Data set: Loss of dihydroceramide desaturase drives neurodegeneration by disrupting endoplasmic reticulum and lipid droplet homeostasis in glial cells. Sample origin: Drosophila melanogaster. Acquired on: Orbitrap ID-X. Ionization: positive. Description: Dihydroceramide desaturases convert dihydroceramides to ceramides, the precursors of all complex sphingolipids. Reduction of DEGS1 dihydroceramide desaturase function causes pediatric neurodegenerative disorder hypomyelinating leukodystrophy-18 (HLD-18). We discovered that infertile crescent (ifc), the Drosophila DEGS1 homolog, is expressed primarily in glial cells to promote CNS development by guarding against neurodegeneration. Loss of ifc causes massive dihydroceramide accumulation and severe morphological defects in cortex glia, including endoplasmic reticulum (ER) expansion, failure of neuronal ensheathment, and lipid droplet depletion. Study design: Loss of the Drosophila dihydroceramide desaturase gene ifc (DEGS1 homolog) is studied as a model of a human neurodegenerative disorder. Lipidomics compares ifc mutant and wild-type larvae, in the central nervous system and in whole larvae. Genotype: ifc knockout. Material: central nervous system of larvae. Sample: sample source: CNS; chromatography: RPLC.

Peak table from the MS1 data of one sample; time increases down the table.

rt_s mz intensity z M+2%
1018 1449.063 1.1e5 - -
1018 1097.780 1.0e5 - -
1018 1107.267 8.7e4 2 -
1018 1462.061 7.7e4 - -
1018 665.583 7.1e4 - -
1018 812.615 6.5e4 - -
1018 776.607 6.2e4 - -
1018 1478.524 6.2e4 - -
1018 792.461 6.0e4 - -
1018 777.611 5.9e4 - -
1018 612.375 4.2e4 - -
1018 803.494 1.7e5 - -
1018 776.591 1.6e5 1 -
1018 1475.020 1.2e5 1 55
1018 1470.543 9.4e4 - -
1018 786.513 7.6e4 1 -
1018 526.519 5.5e4 - -
1018 1110.776 5.4e4 2 -
1018 1489.018 4.0e4 - -
1018 1466.030 9.8e4 - -
1018 339.345 4.7e4 - -
1018 552.636 4.3e4 - -
1019 732.553 2.4e5 1 -
1019 1447.057 2.3e5 - -
1019 1461.058 2.2e5 - -
1019 1448.561 1.8e5 1 -
1019 792.630 1.6e5 - -
1019 784.585 8.9e4 - -
1019 548.467 7.7e4 - -
1019 1108.269 6.7e4 2 -
1019 1468.036 4.8e4 - -
1019 512.504 4.3e4 - -
1019 1096.777 2.2e5 - -
1019 737.511 1.5e5 1 -
1019 1436.567 1.5e5 1 -
1019 1455.542 1.3e5 2 -
1019 308.295 6.1e4 - -
1019 813.619 5.1e4 - -
1019 676.528 4.8e4 - -
1020 775.603 2.6e5 - -
1020 531.408 1.2e5 - -
1020 865.650 7.4e4 - -
1020 520.436 6.5e4 - -
1020 773.589 4.8e4 - -
1020 573.900 4.4e4 - -
1020 1496.002 3.9e4 1 -
1020 1466.533 1.4e5 1 -
1020 819.481 8.9e4 - -
1020 1477.525 8.1e4 - -
1020 834.678 5.5e4 - -
1020 822.667 4.4e4 - -
1020 210.134 1.6e5 - -
1020 1474.017 1.2e5 - -
1020 778.476 7.3e4 1 -
1020 1471.047 6.8e4 - -
1020 1460.561 6.2e4 - -
1020 1480.532 5.4e4 - -
1020 793.634 4.1e4 - -
1021 1482.038 9.6e4 - -
1021 1469.038 8.8e4 2 -
1021 1172.801 4.1e4 1 -
1021 728.558 4.0e4 - -
1021 628.499 4.3e4 - -
1021 772.585 1.0e5 - -
1021 702.993 4.4e4 - -
1021 657.403 4.2e4 - -
1022 1483.044 5.5e4 - -
1022 939.469 4.2e4 - -
1022 932.451 4.0e4 - -
1022 513.842 1.0e5 - -
1022 1110.780 5.2e4 - -
1022 561.449 5.1e4 1 -
1022 960.447 4.9e4 - -
1022 954.431 4.4e4 - -
1022 549.520 4.0e4 - -
1023 1472.061 5.9e4 1 -
1023 892.459 4.0e4 - -
1023 1098.801 7.6e4 - -
1023 748.645 7.6e4 1 -
1023 1471.557 7.2e4 1 -
1023 841.462 6.4e4 - -
1023 1109.283 4.8e4 2 -
1023 1482.548 4.3e4 - -
1023 734.629 1.9e5 1 16
1023 780.574 7.3e4 1 -
1023 720.613 4.1e4 - -
1024 576.466 5.4e4 - -
1024 1484.567 4.8e4 - -
1024 716.523 4.6e4 - -
1024 750.519 4.5e4 2 -
1024 702.492 4.4e4 - -
1024 481.889 4.1e4 - -
1024 618.512 4.0e4 - -
1024 1484.064 2.9e5 1 51
1024 816.574 6.1e4 1 -
1024 1099.804 5.7e4 - -
1024 397.383 4.3e4 - -
1024 430.364 4.2e4 - -
1024 220.935 4.1e4 - -
1024 1486.582 6.9e4 2 -
1024 854.583 4.8e4 - -
1024 785.587 4.0e4 - -
1025 814.640 5.6e4 - -
1025 1133.281 4.5e4 1 -
1025 798.645 1.0e5 1 -
1025 1497.070 6.0e4 2 -
1025 1466.094 5.5e4 - -
1025 1122.793 5.2e4 - -
1025 980.446 4.9e4 - -
1025 815.644 4.8e4 - -
1026 669.506 9.9e4 1 -
1026 726.543 2.8e5 1 -
1026 843.469 5.5e4 - -
1026 1149.297 4.7e4 - -
1026 1157.281 3.9e4 2 -
1026 920.517 2.2e5 - -
1026 789.594 1.2e5 - -
1026 812.528 7.9e4 1 -
1026 803.610 7.1e4 - -
1026 379.014 5.8e4 - -
1026 539.163 4.0e4 - -
1027 1492.111 1.9e5 1 -
1027 667.643 1.5e5 1 -
1027 763.527 1.4e5 - -
1027 769.545 1.2e5 - -
1027 1146.289 7.4e4 - -
1027 1070.770 6.9e4 1 -
1027 1489.604 5.3e4 - -
1027 784.511 4.8e4 - -
1027 432.388 4.6e4 - -
1027 745.483 4.4e4 - -
1027 535.504 4.3e4 - -
1027 515.366 3.9e4 - -
1027 817.642 2.2e5 1 -
1027 1237.281 5.2e4 1 -
1027 846.499 4.3e4 - -
1027 581.561 4.2e4 - -
1027 859.690 8.6e4 1 -
1027 848.684 4.7e4 - -
1027 818.477 4.4e4 - -
1028 802.607 2.0e5 - -
1028 764.028 1.1e5 - -
1028 1499.087 1.1e5 2 -
1028 943.502 1.0e5 - -
1028 538.163 9.4e4 - -
1028 801.611 6.4e4 - -
1028 706.539 5.5e4 - -
1028 666.639 2.8e5 - -
1028 833.665 2.2e5 1 -
1028 850.488 1.9e5 - -
1028 783.512 1.8e5 - -
1028 921.520 1.3e5 1 -
1028 1135.299 1.2e5 2 -
1028 1146.791 1.1e5 1 -
1028 1488.598 8.7e4 - -
1028 1147.293 7.2e4 2 -
1028 728.560 4.2e4 - -
1028 1237.782 5.3e4 - -
1028 480.308 4.1e4 - -
1029 745.588 2.4e5 - -
1029 847.680 1.9e5 - -
1029 937.571 5.6e4 - -
1029 764.529 4.2e4 - -
1029 678.478 4.2e4 - -
1029 686.629 1.5e5 1 -
1029 1149.799 5.2e4 - -
1029 728.604 4.1e4 - -
1030 830.512 4.8e4 - -
1030 1226.290 4.3e4 - -
1030 846.476 3.9e4 - -
1030 851.491 8.7e4 - -
1030 584.561 4.7e4 - -
1030 697.653 4.0e4 - -
1030 856.505 9.0e4 - -
1030 379.014 4.7e4 - -
1030 461.273 4.5e4 - -
1031 804.490 1.4e5 1 14
1031 918.475 5.1e4 1 -
1031 663.553 4.1e4 - -
1031 942.499 1.9e5 - -
1031 845.496 1.0e5 - -
1031 867.478 6.2e4 1 -
1031 980.446 5.3e4 1 -
1031 958.467 5.1e4 - -
1032 964.481 1.2e5 1 -
1032 851.513 1.1e5 1 -
1032 986.462 9.2e4 - -
1032 610.540 5.5e4 - -
1032 873.495 1.7e5 1 -
1032 587.465 1.3e5 1 -
1032 696.650 7.5e4 - -
1032 1008.445 4.5e4 1 -
1032 603.438 4.4e4 1 -
1033 582.509 1.1e5 1 -
1034 520.509 3.9e4 - -
1036 1472.103 2.4e5 1 -
1036 1494.084 8.1e4 1 50
1036 572.395 4.6e4 - -
1036 835.517 4.0e4 - -
1037 1435.119 5.4e4 1 47
